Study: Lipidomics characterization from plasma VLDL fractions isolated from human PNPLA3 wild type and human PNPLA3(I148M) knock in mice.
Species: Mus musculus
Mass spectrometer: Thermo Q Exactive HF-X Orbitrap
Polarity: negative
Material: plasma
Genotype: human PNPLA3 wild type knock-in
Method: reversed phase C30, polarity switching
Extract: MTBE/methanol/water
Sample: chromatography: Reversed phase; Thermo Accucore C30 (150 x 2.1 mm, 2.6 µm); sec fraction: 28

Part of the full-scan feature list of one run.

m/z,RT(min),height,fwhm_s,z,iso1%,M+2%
365.1349,22.41,1.1e5,17,-,-,-
315.1425,22.41,1.0e5,26,-,-,-
719.5875,22.41,1.0e5,37,-,-,-
264.0953,22.41,1.0e5,10,-,-,-
403.1596,22.41,9.0e4,10,-,-,-
371.0821,22.41,8.3e4,7,-,-,-
373.1175,22.41,7.3e4,3,-,-,-
509.4943,22.43,3.2e5,7,-,-,-
442.8946,22.43,3.1e5,12,-,-,-
467.9482,22.43,2.8e5,5,2,54,-
321.9440,22.43,2.8e5,6,-,-,-
523.5097,22.43,2.7e5,8,-,-,-
443.1515,22.43,2.6e5,12,-,-,-
204.9701,22.43,2.2e5,12,-,-,-
397.3689,22.43,2.2e5,19,-,-,-
551.5417,22.43,2.2e5,16,-,-,-
651.6308,22.43,2.1e5,15,-,-,-
400.9097,22.43,2.0e5,13,-,-,-
514.8938,22.43,1.7e5,9,-,-,-
343.9259,22.43,1.6e5,4,-,-,-
650.6549,22.43,1.4e5,11,-,-,-
384.1142,22.43,1.3e5,11,-,-,-
489.9304,22.43,1.3e5,8,-,-,-
567.5371,22.43,1.2e5,10,-,-,-
719.7303,22.43,1.2e5,12,-,-,-
733.7464,22.43,1.1e5,6,-,-,-
296.8904,22.43,1.1e5,9,-,-,-
384.9212,22.43,1.1e5,12,-,-,-
714.6240,22.43,1.0e5,10,-,-,-
357.2240,22.43,1.0e5,12,-,-,-
664.6708,22.43,9.7e4,9,-,-,-
678.6861,22.43,9.4e4,15,-,-,-
635.6357,22.44,2.6e5,14,-,-,-
421.9423,22.44,1.7e5,5,-,-,-
705.7140,22.44,1.5e5,11,-,-,-
595.5680,22.44,1.4e5,36,-,-,-
727.6016,22.44,1.1e5,9,-,-,-
393.1304,22.44,1.1e5,19,-,-,-
215.1648,22.44,7.3e4,12,-,-,-
506.8971,22.46,2.7e5,13,-,-,-
535.9351,22.46,1.3e5,5,-,-,-
472.9360,22.46,1.1e5,19,-,-,-
279.1214,22.46,1.0e5,4,-,-,-
342.0535,22.46,9.1e4,13,-,-,-
695.6556,22.47,2.5e5,22,1,51,-
294.1795,22.47,1.6e5,87,-,-,-
557.5027,22.47,9.3e4,5,-,-,-
301.5261,22.47,7.3e4,6,-,-,-
793.6299,22.48,1.1e5,7,-,-,-
456.8981,22.48,1.1e5,21,-,-,-
339.2001,22.48,8.4e4,8,-,-,-
667.6244,22.50,2.8e5,22,1,56,-
471.4045,22.50,1.3e5,25,-,-,-
248.7296,22.50,1.2e5,11,-,-,-
458.8949,22.50,1.1e5,20,-,-,-
586.8380,22.50,1.0e5,18,-,-,-
249.2135,22.50,8.6e4,5,-,-,-
763.6056,22.50,8.2e4,7,-,-,-
494.8530,22.50,7.9e4,5,-,-,-
625.5769,22.52,1.3e5,10,-,-,-
770.9618,22.53,2.9e5,22,-,-,-
779.7494,22.53,1.3e5,17,-,-,-
500.9065,22.53,1.3e5,46,-,-,-
692.7019,22.53,9.3e4,10,-,-,-
300.1316,22.53,9.0e4,5,-,-,-
543.0276,22.54,2.7e5,17,-,-,-
690.9556,22.54,2.4e5,21,-,-,-
723.6872,22.54,1.7e5,15,1,56,-
230.0415,22.54,7.7e4,18,-,-,-
514.4546,22.56,1.1e5,11,-,-,-
798.6071,22.56,1.1e5,19,-,-,-
568.8904,22.56,7.2e4,7,-,-,-
248.9493,22.59,2.9e5,28,-,-,-
239.1294,22.59,9.5e4,11,-,-,-
854.9625,22.59,9.1e4,6,-,-,-
421.9425,22.59,9.0e4,9,-,-,-
710.6502,22.59,8.9e4,7,-,-,-
243.0604,22.61,1.2e5,15,-,-,-
485.1629,22.61,9.0e4,8,-,-,-
248.9371,22.62,1.9e5,7,-,-,-
247.0940,22.62,1.0e5,12,-,-,-
341.1583,22.62,8.2e4,5,-,-,-
331.1131,22.62,7.8e4,6,-,-,-
891.8744,22.62,7.4e4,8,-,-,-
797.6040,22.63,1.6e5,19,-,-,-
229.0500,22.63,1.1e5,8,-,-,-
542.4865,22.63,9.1e4,18,-,-,-
486.4238,22.63,8.8e4,10,-,-,-
248.9450,22.65,3.3e5,12,-,-,-
594.9638,22.65,1.1e5,14,-,-,-
219.0984,22.66,8.2e4,9,-,-,-
249.1196,22.68,1.1e5,11,-,-,-
572.8878,22.68,8.4e4,8,-,-,-
570.8905,22.68,7.6e4,8,-,-,-
751.7176,22.70,1.6e5,14,-,-,-
852.9645,22.70,1.6e5,52,-,-,-
426.9853,22.70,1.1e5,15,-,-,-
247.7950,22.70,7.7e4,5,-,-,-
544.9666,22.70,7.2e4,10,-,-,-
550.8805,22.71,2.1e5,16,-,-,-
262.0750,22.71,1.9e5,3,-,-,-
814.6023,22.71,1.3e5,20,-,-,-
835.8118,22.71,1.1e5,16,-,-,-
221.1541,22.72,9.0e4,5,-,-,-
224.8140,22.75,1.8e5,16,-,-,-
529.4715,22.75,9.0e4,8,-,-,-
248.8290,22.77,1.4e5,56,-,-,-
556.8714,22.77,9.7e4,6,-,-,-
709.6474,22.78,2.7e5,12,-,-,-
593.5889,22.78,2.4e5,12,-,-,-
663.6676,22.78,2.1e5,12,-,-,-
455.4113,22.78,1.8e5,30,-,-,-
511.4739,22.78,1.8e5,12,-,-,-
384.0835,22.78,1.7e5,12,-,-,-
469.9135,22.78,1.4e5,12,-,-,-
557.9177,22.78,1.4e5,11,-,-,-
492.8563,22.78,1.2e5,43,-,-,-
496.4826,22.78,1.0e5,15,-,-,-
315.1425,22.78,9.5e4,11,-,-,-
559.4403,22.78,9.2e4,5,-,-,-
767.7516,22.78,8.9e4,7,-,-,-
367.9071,22.80,2.4e5,9,-,-,-
308.9165,22.80,2.2e5,9,-,-,-
224.8171,22.80,2.1e5,63,-,-,-
279.0097,22.80,2.0e5,9,-,-,-
303.9140,22.80,1.9e5,10,-,-,-
470.9727,22.80,1.8e5,7,-,-,-
286.0271,22.80,1.7e5,7,-,-,-
265.9507,22.80,1.7e5,10,-,-,-
538.9604,22.80,1.6e5,12,-,-,-
213.0990,22.80,1.5e5,11,-,-,-
343.9257,22.80,1.4e5,9,-,-,-
399.1502,22.80,1.4e5,12,-,-,-
393.1302,22.80,1.2e5,7,-,-,-
735.7257,22.80,1.2e5,8,-,-,-
552.5444,22.80,1.0e5,4,-,-,-
298.8876,22.80,1.0e5,3,-,-,-
369.0668,22.80,8.9e4,12,-,-,-
266.9104,22.80,8.9e4,6,-,-,-
346.9975,22.81,3.3e5,7,-,-,-
310.9312,22.81,3.2e5,8,-,-,-
378.9188,22.81,3.1e5,7,-,-,-
253.0888,22.81,2.8e5,7,-,-,-
334.9978,22.81,2.5e5,5,-,-,-
439.8890,22.81,2.3e5,7,-,-,-
401.9259,22.81,2.3e5,12,-,-,-
321.9440,22.81,2.3e5,8,-,-,-
371.9016,22.81,2.3e5,8,-,-,-
301.0769,22.81,2.2e5,8,-,-,-
446.9061,22.81,2.0e5,8,-,-,-
325.1845,22.81,1.9e5,69,-,-,-
239.0734,22.81,1.7e5,5,-,-,-
341.1082,22.81,1.7e5,6,-,-,-
400.1089,22.81,1.6e5,7,-,-,-
327.0926,22.81,1.6e5,10,-,-,-
468.8974,22.81,1.4e5,7,-,-,-
396.8916,22.81,1.3e5,5,-,-,-
297.0818,22.81,1.3e5,4,-,-,-
536.8848,22.81,1.2e5,7,-,-,-
507.8763,22.81,1.1e5,7,-,-,-
364.8781,22.81,1.1e5,10,-,-,-
250.1592,22.81,1.1e5,29,-,-,-
719.7298,22.81,1.1e5,10,-,-,-
427.1563,22.81,1.0e5,8,-,-,-
293.1028,22.81,1.0e5,14,-,-,-
538.5299,22.81,8.4e4,11,-,-,-
328.0767,22.81,8.2e4,7,-,-,-
355.0874,22.83,3.6e5,9,-,-,-
237.0758,22.83,3.3e5,9,-,-,-
264.9345,22.83,2.9e5,7,-,-,-
280.0901,22.83,2.9e5,12,-,-,-
333.9383,22.83,2.9e5,9,-,-,-
290.1192,22.83,2.8e5,11,-,-,-
300.0817,22.83,2.7e5,9,-,-,-
402.9850,22.83,2.3e5,7,-,-,-
248.9375,22.83,2.3e5,10,-,-,-
204.9701,22.83,2.2e5,11,-,-,-
225.8970,22.83,2.1e5,8,-,-,-
483.4428,22.83,2.1e5,15,-,-,-
278.1108,22.83,2.0e5,9,-,-,-
267.0103,22.83,2.0e5,11,-,-,-
294.9530,22.83,1.9e5,7,-,-,-
402.8852,22.83,1.9e5,6,-,-,-
762.6027,22.83,1.9e5,30,-,-,-
362.9414,22.83,1.8e5,7,-,-,-
332.9225,22.83,1.8e5,7,-,-,-
607.6044,22.83,1.6e5,12,-,-,-
679.6620,22.83,1.6e5,11,-,-,-
356.1194,22.83,1.5e5,5,-,-,-
702.5883,22.83,1.4e5,40,-,-,-
444.8920,22.83,1.4e5,7,-,-,-
277.0712,22.83,1.4e5,5,-,-,-
485.1619,22.83,1.4e5,8,-,-,-
705.7143,22.83,1.3e5,12,1,72,-
385.1345,22.83,1.3e5,12,-,-,-
383.3536,22.83,1.3e5,13,-,-,-
636.6395,22.83,1.3e5,8,-,-,-
514.8936,22.83,1.1e5,7,-,-,-
375.1521,22.83,1.1e5,9,-,-,-
249.0318,22.83,1.1e5,10,-,-,-
275.9381,22.83,1.1e5,7,-,-,-
315.1037,22.83,1.1e5,8,-,-,-
363.0039,22.83,1.1e5,6,-,-,-
650.6541,22.83,1.0e5,8,-,-,-
290.1109,22.83,1.0e5,11,-,-,-
246.1211,22.83,1.0e5,35,-,-,-
239.9496,22.83,1.0e5,9,-,-,-
595.5685,22.83,9.7e4,14,-,-,-
383.1187,22.83,9.4e4,7,-,-,-
500.8530,22.83,8.9e4,7,-,-,-
587.4732,22.83,8.0e4,6,-,-,-
242.9435,22.84,3.6e5,9,-,-,-
212.9876,22.84,3.0e5,8,-,-,-
226.9655,22.84,2.5e5,8,-,-,-
578.8694,22.84,2.0e5,11,-,-,-
376.9039,22.84,1.9e5,7,-,-,-
440.4197,22.84,1.7e5,12,-,-,-
208.0491,22.84,1.7e5,8,-,-,-
435.8945,22.84,1.5e5,7,-,-,-
255.1099,22.84,1.2e5,6,-,-,-
253.9564,22.84,1.2e5,5,-,-,-
454.4357,22.84,1.2e5,13,-,-,-
714.6247,22.84,1.2e5,8,-,-,-
404.8819,22.84,1.1e5,6,-,-,-
301.5271,22.84,9.8e4,17,-,-,-
345.1035,22.84,9.7e4,4,-,-,-
348.9632,22.84,9.3e4,5,-,-,-
202.9287,22.84,7.6e4,7,-,-,-
566.5603,22.84,7.4e4,6,-,-,-
399.9602,22.86,3.5e5,9,-,-,-
249.0080,22.86,3.4e5,12,-,-,-
495.4791,22.86,3.2e5,11,-,-,-
509.4942,22.86,3.0e5,10,-,-,-
414.1248,22.86,2.5e5,10,-,-,-
523.5100,22.86,2.5e5,12,-,-,-
677.6827,22.86,2.3e5,9,1,50,-
489.9302,22.86,2.2e5,7,-,-,-
313.0465,22.86,2.1e5,10,-,-,-
535.9358,22.86,2.0e5,11,-,-,-
400.9097,22.86,1.7e5,7,-,-,-
240.9286,22.86,1.6e5,6,-,-,-
736.5861,22.86,1.5e5,55,-,-,-
323.9095,22.86,1.3e5,7,-,-,-
710.6507,22.86,1.2e5,25,-,-,-
291.0870,22.86,1.1e5,11,-,-,-
279.1209,22.86,1.0e5,12,-,-,-
264.0952,22.86,1.0e5,11,-,-,-
323.0361,22.86,9.1e4,29,-,-,-
510.8818,22.87,2.5e5,11,-,-,-
537.5259,22.87,2.4e5,12,-,-,-
421.9424,22.87,2.1e5,9,-,-,-
551.5417,22.87,2.0e5,14,-,-,-
707.6931,22.87,1.5e5,16,-,-,-
365.1349,22.87,1.4e5,25,-,-,-
727.6009,22.87,1.4e5,12,-,-,-
623.5992,22.87,1.3e5,13,-,-,-
294.0977,22.87,1.3e5,13,-,-,-
414.9850,22.87,1.2e5,10,-,-,-
243.1174,22.87,1.2e5,12,-,-,-
304.1266,22.87,1.1e5,11,-,-,-
646.8569,22.87,1.1e5,15,-,-,-
466.9446,22.87,1.1e5,69,-,-,-
744.5989,22.87,1.1e5,5,-,-,-
588.8355,22.87,9.0e4,11,-,-,-
229.1307,22.87,7.7e4,8,-,-,-
482.4667,22.89,1.6e5,11,-,-,-
514.4545,22.89,1.4e5,18,-,-,-
691.6977,22.89,1.3e5,13,-,-,-
567.5369,22.89,1.3e5,13,-,-,-
237.0875,22.89,1.1e5,12,-,-,-
472.9361,22.89,1.1e5,12,-,-,-
208.0724,22.89,7.9e4,4,-,-,-
556.8714,22.91,8.1e4,5,-,-,-
557.5027,22.91,8.1e4,6,-,-,-
569.5142,22.95,1.9e5,63,1,44,-
229.0494,22.95,1.4e5,11,-,-,-
248.7297,22.95,8.4e4,6,-,-,-
426.9836,22.95,8.1e4,5,-,-,-
798.6067,22.96,1.1e5,6,-,-,-
594.9633,22.96,9.8e4,5,-,-,-
529.4722,22.98,1.2e5,33,-,-,-
653.6088,22.98,8.0e4,5,-,-,-
485.4203,22.99,2.8e5,38,-,-,-
556.5014,23.00,3.2e5,146,-,-,-
541.4830,23.00,2.5e5,38,-,-,-
544.9665,23.00,9.7e4,5,-,-,-
248.9971,23.02,3.2e5,62,-,-,-
621.6202,23.02,1.4e5,10,-,-,-
361.1482,23.04,1.4e5,12,-,-,-
556.8710,23.04,1.3e5,17,-,-,-
315.1427,23.04,1.2e5,7,-,-,-
371.1686,23.04,1.2e5,12,-,-,-
383.3532,23.04,1.2e5,9,-,-,-
300.9760,23.04,1.1e5,28,-,-,-
219.1094,23.04,9.8e4,7,-,-,-
507.8766,23.04,8.4e4,8,-,-,-
490.8582,23.04,7.7e4,7,-,-,-
743.5956,23.05,1.7e5,10,-,-,-
285.9675,23.05,1.4e5,8,-,-,-
262.1237,23.05,1.3e5,34,-,-,-
403.1588,23.05,1.1e5,25,-,-,-
595.5683,23.05,1.0e5,11,-,-,-
200.9190,23.05,9.9e4,40,-,-,-
707.6926,23.05,9.9e4,6,-,-,-
510.4978,23.05,8.9e4,6,-,-,-
258.1213,23.05,8.8e4,8,-,-,-
402.9853,23.05,8.4e4,7,-,-,-
489.9304,23.05,7.5e4,9,-,-,-
267.0679,23.06,3.5e5,9,-,-,-
640.5957,23.06,1.8e5,54,-,-,-
469.9136,23.06,1.3e5,5,-,-,-
314.1088,23.06,1.3e5,16,-,-,-
236.1056,23.06,1.3e5,132,-,-,-
304.1265,23.06,1.2e5,11,-,-,-
535.9354,23.06,1.2e5,7,-,-,-
486.4234,23.06,1.1e5,50,-,-,-
724.6898,23.06,1.1e5,34,-,-,-
321.9441,23.06,1.1e5,5,-,-,-
446.9063,23.06,1.0e5,7,-,-,-
724.8748,23.06,1.0e5,5,-,-,-
325.0339,23.06,9.6e4,12,-,-,-
536.8850,23.06,8.4e4,10,-,-,-
705.7138,23.06,7.2e4,9,-,-,-
502.9033,23.08,3.3e5,81,-,-,-
521.9141,23.08,1.4e5,7,-,-,-
301.0766,23.08,1.3e5,6,-,-,-
691.6984,23.08,1.3e5,7,-,-,-
454.4353,23.08,1.1e5,8,-,-,-
567.5375,23.08,1.1e5,8,-,-,-
247.7953,23.08,1.0e5,17,-,-,-
372.1266,23.08,1.0e5,8,-,-,-
255.1097,23.08,8.7e4,16,-,-,-
514.8937,23.08,7.7e4,7,-,-,-
557.8340,23.10,2.0e5,8,-,-,-
468.4507,23.10,1.6e5,15,-,-,-
751.7184,23.10,1.5e5,24,1,66,-
237.0876,23.10,1.3e5,13,-,-,-
854.9618,23.10,1.2e5,17,-,-,-
266.0750,23.10,1.1e5,7,-,-,-
458.8951,23.10,1.0e5,23,-,-,-
688.9583,23.11,3.0e5,30,-,-,-
612.5641,23.11,1.9e5,40,-,-,-
471.4043,23.11,1.6e5,20,-,-,-
249.1497,23.11,1.5e5,102,-,-,-
557.9173,23.11,8.8e4,6,-,-,-
737.5823,23.11,8.2e4,6,-,-,-
222.9692,23.13,2.9e5,157,-,-,-
500.4391,23.13,2.9e5,140,-,-,-
457.3888,23.13,1.7e5,28,-,-,-
247.0940,23.13,1.1e5,19,-,-,-
248.9493,23.14,3.0e5,30,-,-,-
543.0271,23.14,2.9e5,14,-,-,-
696.6588,23.14,1.4e5,22,-,-,-
249.1190,23.14,1.1e5,26,-,-,-
514.9214,23.14,8.9e4,12,-,-,-
317.9655,23.17,1.6e5,9,-,-,-
514.4547,23.17,9.9e4,23,-,-,-
258.9164,23.17,9.8e4,12,-,-,-
522.9110,23.18,9.7e4,10,-,-,-
236.9298,23.20,1.3e5,32,-,-,-
346.8721,23.21,2.6e5,25,-,-,-
352.8542,23.21,9.8e4,11,-,-,-
229.9373,23.21,8.6e4,10,-,-,-
257.9395,23.23,1.3e5,90,-,-,-
508.8938,23.23,9.6e4,18,-,-,-
219.0983,23.23,9.6e4,13,-,-,-
208.0725,23.23,7.8e4,15,-,-,-
606.8487,23.23,7.5e4,10,-,-,-
315.1424,23.24,9.6e4,13,-,-,-
249.1162,23.26,9.6e4,10,-,-,-
586.9029,23.26,8.4e4,8,-,-,-
286.1159,23.26,7.7e4,7,-,-,-
327.0929,23.26,7.2e4,5,-,-,-
248.9416,23.27,3.2e5,12,-,-,-
333.9383,23.27,1.2e5,18,-,-,-
514.9213,23.27,1.1e5,39,-,-,-
212.9789,23.29,2.2e5,136,-,-,-
510.8824,23.29,1.1e5,31,-,-,-
243.0604,23.29,1.0e5,13,-,-,-
231.0485,23.29,8.0e4,27,-,-,-
249.0018,23.30,3.0e5,7,-,-,-
378.9188,23.30,9.8e4,15,-,-,-
723.6865,23.32,2.0e5,42,-,-,-
498.7850,23.32,1.8e5,11,-,-,-
779.7498,23.32,1.2e5,14,-,-,-
384.0837,23.33,1.2e5,34,-,-,-
521.9145,23.33,9.4e4,19,-,-,-
307.1093,23.33,8.3e4,9,-,-,-
301.5267,23.33,7.4e4,15,-,-,-
724.8740,23.33,7.3e4,8,-,-,-
460.8917,23.35,9.7e4,8,-,-,-
243.1027,23.35,8.8e4,28,-,-,-
620.8651,23.36,7.9e4,5,-,-,-
500.9066,23.38,1.2e5,45,-,-,-
813.5988,23.39,3.0e5,134,-,-,-
691.6980,23.39,9.2e4,6,-,-,-
840.9463,23.39,8.2e4,10,-,-,-
588.8350,23.40,7.4e4,6,-,-,-
572.8877,23.42,1.2e5,48,-,-,-
454.4356,23.42,7.6e4,9,-,-,-
